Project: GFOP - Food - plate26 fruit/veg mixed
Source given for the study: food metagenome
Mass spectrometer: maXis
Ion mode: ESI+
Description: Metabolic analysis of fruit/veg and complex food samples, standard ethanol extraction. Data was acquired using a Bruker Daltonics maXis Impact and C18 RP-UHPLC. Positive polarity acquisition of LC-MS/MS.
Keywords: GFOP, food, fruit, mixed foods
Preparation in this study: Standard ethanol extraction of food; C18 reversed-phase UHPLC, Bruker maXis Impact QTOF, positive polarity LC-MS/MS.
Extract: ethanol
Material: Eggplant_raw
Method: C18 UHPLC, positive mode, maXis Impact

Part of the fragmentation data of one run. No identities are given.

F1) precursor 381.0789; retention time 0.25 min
      mass        int
---------------------
   112.896         10
   114.893         21
   143.019         15
   144.021          4
   155.016          7
   161.028         17
   173.031         13
   174.031          4
   185.028          6
   191.040          9
   200.046          5
   202.927         13
   203.052        100
   204.054          6
   208.971         36
   210.972          6
   222.987         12
   247.912         13
   381.078         19

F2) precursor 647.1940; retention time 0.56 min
      mass        int
---------------------
   145.049          5
   146.060        100
   147.067         10
   172.038         11
   174.058          6
   188.070         40
   189.077         12
   212.069         21
   214.049          7
   216.062         11
   261.084          6
   272.091          5
   289.081          8
   305.079          6
   307.091         29
   308.108         14
   310.128          8
   323.089          6
   349.108          7
   373.105          8
   469.143          8

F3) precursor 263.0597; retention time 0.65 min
      mass        int
---------------------
    91.005          8
    95.997          6
   100.010         13
   100.992          7
   105.003         21
   114.007        100
   117.002         11
   119.001          6
   126.008         26
   126.971          6
   127.016          6
   128.021         14
   131.001         12
   140.004         64
   144.980          7
   149.009         14
   154.005         15
   154.020         25
   158.997         10
   163.006          7
   168.017         15
   172.975         11
   177.007         17
   182.033         21
   190.986         16
   208.996         22
   219.018         10
   237.028          9

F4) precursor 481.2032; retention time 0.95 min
      mass        int
---------------------
   259.118          7
   277.129         92
   278.130         10
   284.111          7
   302.122         27
   303.128          5
   319.151        100
   320.153         16
   481.206         15

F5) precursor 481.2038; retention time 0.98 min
      mass        int
---------------------
   137.859          5
   259.120          8
   277.129         68
   278.132         15
   284.113          5
   288.079          8
   302.125         31
   303.128          4
   306.098          5
   319.151        100
   320.152         14
   481.205         28

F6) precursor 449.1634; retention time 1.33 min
      mass        int
---------------------
   255.040          7
   256.107          8
   347.095        100
   348.096         11
   389.184          5
   449.161         35

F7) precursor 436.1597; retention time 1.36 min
      mass        int
---------------------
   199.073          4
   217.048          4
   227.071         40
   228.075          5
   244.096        100
   245.101         14
   262.108          6
   390.151          6
   418.146          6
   436.159         11

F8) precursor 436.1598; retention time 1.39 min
      mass        int
---------------------
   227.070         38
   228.072          7
   244.097        100
   245.100         13
   262.109          5
   418.153          7
   436.166          9

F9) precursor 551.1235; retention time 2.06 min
      mass        int
---------------------
   135.045          8
   145.029          5
   163.039        100
   164.041          9
   195.087          4
   249.030          5
   273.027          8
   393.050          5
   405.073          5
   411.058         13
   429.069         16

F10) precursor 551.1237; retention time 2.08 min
      mass        int
---------------------
   135.044          7
   145.028          7
   163.038        100
   164.043         10
   273.027          7
   393.051          5
   405.069          4
   411.061         16
   429.070         17

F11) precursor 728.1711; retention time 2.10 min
      mass        int
---------------------
   163.039         43
   355.102          7
   374.076          5
   377.084        100
   378.087         13

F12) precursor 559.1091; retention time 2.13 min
      mass        int
---------------------
   135.043          7
   145.029          5
   163.039        100
   164.040         10
   373.005          8
   377.086         10
   378.086          4
   378.989         14
   409.021         13

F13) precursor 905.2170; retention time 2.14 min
      mass        int
---------------------
   163.039        100
   164.041          8
   374.076         79
   375.079          9
   411.060          6
   429.074          5
   551.124         53
   551.624         28
   552.127         12
   567.102          6
   585.115         18
   586.119          6
   747.144         27
   748.147          7

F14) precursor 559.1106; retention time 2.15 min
      mass        int
---------------------
   135.045          8
   145.027          5
   163.038        100
   164.044         10
   330.987          6
   377.085         21
   378.090          5
   378.987          5
   409.021         22

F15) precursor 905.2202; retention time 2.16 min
      mass        int
---------------------
   163.038        100
   164.041          7
   374.076         80
   375.077         11
   429.070          5
   551.123         50
   551.626         27
   552.124         14
   552.630          4
   585.114         21
   586.111          4
   591.103          4
   747.145         25
   748.148         13
   749.142          4

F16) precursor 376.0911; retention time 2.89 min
      mass        int
---------------------
   117.035          4
   145.028         35
   146.030          4
   149.059          7
   177.054        100
   178.058         11
   185.043         21
   195.066         14
   201.007          6
   219.019         13
   237.026         16
   269.032          6
   287.044          9

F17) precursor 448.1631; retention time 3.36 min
      mass        int
---------------------
    88.041          5
   119.084          6
   125.005          6
   146.067          4
   151.022         28
   151.058         10
   164.107         24
   165.112          6
   179.052         18
   181.068        100
   182.072         16
   183.062          6
   197.028          9
   222.097          6
   226.091          4
   259.071          6
   268.094          5
   286.110          6
   412.143          5
   430.153          5
   448.159          4

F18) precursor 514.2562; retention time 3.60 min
      mass        int
---------------------
   113.070          7
   155.117         62
   163.038         24
   164.040          6
   172.146         25
   178.048          6
   179.034         15
   218.078          6
   220.096         40
   221.100         11
   222.112         10
   234.111          8
   236.127          7
   262.109         10
   264.122         60
   265.124         10
   291.172          7
   308.195         17
   310.210          6
   354.137          7
   360.187          6
   424.218          5
   425.208         13
   468.211         44
   469.213         10
   470.230         11
   512.247          9
   514.256        100

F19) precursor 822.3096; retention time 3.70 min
      mass        int
---------------------
   177.054          5
   220.096         11
   295.058          4
   308.196          6
   323.053         17
   324.062          9
   409.145          6
   454.181          7
   467.202          5
   628.216          7
   629.232          6
   631.246          4
   644.010          5
   819.313          6
   820.293        100
   822.310         94

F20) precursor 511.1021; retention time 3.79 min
      mass        int
---------------------
   149.006         17
   163.038         12
   179.035         11
   184.039          7
   185.046         10
   188.018         14
   189.022          6
   190.031         21
   216.011         80
   217.014         12
   218.025         31
   218.083          5
   220.097         13
   221.100          6
   230.029          6
   234.021         35
   236.023          5
   244.006         19
   262.017         37
   263.017          6
   273.033         53
   274.033         12
   285.051          9
   291.041          5
   319.038        100
   320.040         19
   321.039          7
   337.043         10

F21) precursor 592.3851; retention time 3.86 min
      mass        int
---------------------
   112.075          4
   253.197         14
   433.257          4
   574.375        100
   575.377         39
   576.379          8
   592.382          7

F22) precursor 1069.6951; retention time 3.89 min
      mass        int
---------------------
   120.080         12
   136.076         70
   137.079          6
   141.101         10
   169.097         17
   203.102        100
   204.106         10
   292.127          7
   332.162          8
   460.218         17
   461.220          6
   559.285          7
  1063.686          6

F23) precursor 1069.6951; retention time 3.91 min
      mass        int
---------------------
   101.072          7
   120.080         13
   136.075         99
   137.078         12
   141.101          7
   169.097         13
   186.122          8
   203.102        100
   204.104         11
   292.134          6
   304.169          6
   332.157         12
   460.224          7
   461.220          6
   559.287         16
   560.299          8
   866.494         12
   884.497         10
  1054.016          6
  1059.677          6
  1063.020          6
  1063.349          6

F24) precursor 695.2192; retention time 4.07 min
      mass        int
---------------------
   137.059         11
   147.044          8
   149.059         12
   150.066         19
   151.073          4
   161.059         15
   162.067         53
   163.073         13
   177.054          7
   179.069          7
   180.077          9
   187.039         10
   217.048          6
   291.064         20
   293.080          5
   295.095          4
   301.118          5
   305.080          4
   311.092         38
   312.092          7
   319.128          9
   323.091         63
   324.094         14
   341.102        100
   342.105         21

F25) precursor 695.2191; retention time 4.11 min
      mass        int
---------------------
   162.067          7
   204.065         18
   259.107          8
   301.118         58
   302.121         13
   319.129        100
   320.132         18
   323.091          6
   325.118          7
   337.139         18
   341.101          7
   357.144          5

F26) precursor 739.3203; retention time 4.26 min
      mass        int
---------------------
   166.087         11
   177.055         14
   204.064         61
   205.070          6
   208.098         44
   226.108        100
   227.112         11
   301.119          5
   312.124          4
   319.129          7
   325.122         12
   347.159          5
   357.145         17
   358.147          6

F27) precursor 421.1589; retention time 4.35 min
      mass        int
---------------------
   211.085         13
   214.073          4
   229.097        100
   230.100         10
   247.109         41
   248.110          6
   375.155         21
   376.157          5
   421.159         21

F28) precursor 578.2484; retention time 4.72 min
      mass        int
---------------------
    85.029          5
   115.075          6
   127.038          7
   133.101          5
   145.047          6
   147.117         10
   157.103         12
   159.115          8
   163.039          7
   167.105          7
   175.111          4
   211.145          4
   245.033          6
   253.194         58
   254.198         12
   271.205        100
   272.209         20
   415.320         28
   416.322         10
   519.261          7

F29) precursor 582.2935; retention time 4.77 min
      mass        int
---------------------
   110.096          5
   222.113         15
   233.091         13
   344.159          5
   346.180          8
   384.196         10
   401.218        100
   402.219         25
   582.286         15

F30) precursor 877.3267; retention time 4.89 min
      mass        int
---------------------
   137.059         48
   138.063          5
   177.054        100
   178.058         14
   181.086          9
   201.056          8
   305.082         11
   321.100          4
   325.107         28
   326.116          5
   337.107         74
   338.109         19
   355.117         28
   357.132         20
   469.151          7
   517.174         16
   519.189         13

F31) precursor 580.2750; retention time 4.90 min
      mass        int
---------------------
   110.097         12
   153.101          4
   163.038          8
   220.098         20
   230.079          5
   233.093         24
   272.209          5
   275.105          5
   344.161          6
   346.176          5
   384.193          8
   389.221          4
   401.217        100
   402.219         27
   403.226          6
   418.252          5
   563.254          5

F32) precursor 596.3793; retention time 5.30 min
      mass        int
---------------------
    91.056          7
   238.249         11
   350.217          7
   453.239          9
   492.371          9
   510.378          6
   552.392        100
   553.393         30
   596.381         76

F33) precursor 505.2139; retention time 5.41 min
      mass        int
---------------------
   243.147          8
   245.129         36
   271.143        100
   272.143         18
   313.155         75
   314.159         21
   331.165          7
   505.219         40

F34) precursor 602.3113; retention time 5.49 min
      mass        int
---------------------
   137.129          9
   161.133          4
   231.041          7
   242.119         12
   243.123          9
   249.222          6
   277.213          5
   278.226          6
   295.225         10
   344.141         33
   345.148          7
   352.232          9
   370.238          8
   455.257        100
   456.258         20
   457.263          9
   527.282         10
   528.286          4

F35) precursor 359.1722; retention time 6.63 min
      mass        int
---------------------
    81.070          6
    98.975         11
   105.021          7
   118.030          5
   119.016         12
   130.999         15
   140.987          6
   147.032         16
   149.012         40
   156.036        100
   158.996         12
   161.011          9
   167.021          8
   177.006         18
   189.008          7
   191.021         14
   195.018          8
   203.021          7
   219.015          8
   228.057         11
   237.025          5
   237.062         15
   278.144          7
   293.053         17
   311.067         16
   319.196          4
   337.205         26
   359.175          9

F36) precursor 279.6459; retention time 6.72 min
      mass        int
---------------------
    86.099         19
    93.072         13
    98.984         17
   104.109         29
   124.999         79
   131.001         20
   136.931         17
   147.044         12
   154.941         23
   162.948         16
   166.066         10
   172.951         19
   180.957         15
   181.024         18
   184.073        100
   190.964         10
   198.967         21
   216.979         17
   240.100         42

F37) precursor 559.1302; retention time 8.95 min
      mass        int
---------------------
   223.064          6
   225.060          6
   285.006          5
   287.005          6
   299.066          7
   301.059         14
   355.070          8
   357.066         14
   559.131        100

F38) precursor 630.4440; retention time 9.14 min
      mass        int
---------------------
   474.206          8
   475.207          8
   529.212          4
   547.273         18
   575.266        100
   603.270          6
   607.290         25
   628.414          6

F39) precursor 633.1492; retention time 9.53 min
      mass        int
---------------------
   223.062          7
   224.067          5
   225.048          3
   285.009          7
   287.006          5
   299.062          8
   300.062          4
   301.059         15
   355.064          7
   356.069         13
   357.067         30
   358.070          6
   359.030          3
   361.024          5
   373.096          4
   576.278          3
   633.150        100

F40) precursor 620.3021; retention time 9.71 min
      mass        int
---------------------
   289.943          5
   290.929          5
   331.953         10
   351.959          7
   393.971         16
   395.961          5
   413.976         13
   415.971         12
   455.985         16
   457.984          7
   475.994         20
   477.988         35
   540.005        100
   541.010          8
   558.015         35
   561.284         16
   562.284          8

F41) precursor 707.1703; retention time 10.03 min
      mass        int
---------------------
   223.060          7
   224.067          3
   285.013          3
   287.008          4
   299.062         10
   301.060          3
   355.067          8
   356.068          4
   357.068         13
   358.068          4
   359.032          4
   360.029          4
   361.032          6
   374.097          3
   431.086          3
   577.520          5
   578.518          2
   583.483          2
   704.615          4
   705.616          3
   707.168        100

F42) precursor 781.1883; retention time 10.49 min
      mass        int
---------------------
   184.073        100
   185.073          5
   299.060          7
   355.070         10
   356.071          7
   357.068          6
   359.029          5
   781.186         67

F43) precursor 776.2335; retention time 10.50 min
      mass        int
---------------------
   149.045         14
   167.056         10
   184.072         17
   223.064         26
   224.062         13
   225.046          7
   226.039          7
   281.048         12
   285.010         17
   286.008          8
   297.084         11
   299.063         48
   300.062         17
   301.060         11
   341.019          7
   355.070        100
   356.070         31
   357.068         12
   359.027         33
   360.033          8
   361.029          7
   371.102         27
   372.104         15
   429.088         24
   430.087         14
   445.116          8
   503.096          6
   773.509          8

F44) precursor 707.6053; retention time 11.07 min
      mass        int
---------------------
   705.582          1
   707.607        100

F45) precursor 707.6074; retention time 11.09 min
      mass        int
---------------------
   203.052          1
   705.511          1
   705.590          7
   707.606        100

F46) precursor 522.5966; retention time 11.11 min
      mass        int
---------------------
   521.315          6
   522.597        100

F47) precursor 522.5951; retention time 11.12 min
      mass        int
---------------------
   522.509          3
   522.597        100

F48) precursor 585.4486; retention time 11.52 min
      mass        int
---------------------
   255.233          5
   529.389          6
   585.449        100

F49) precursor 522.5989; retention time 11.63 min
      mass        int
---------------------
   270.314          5
   522.597        100

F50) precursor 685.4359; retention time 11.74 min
      mass        int
---------------------
   683.440          3
   685.436        100

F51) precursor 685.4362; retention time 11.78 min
      mass        int
---------------------
   685.436        100
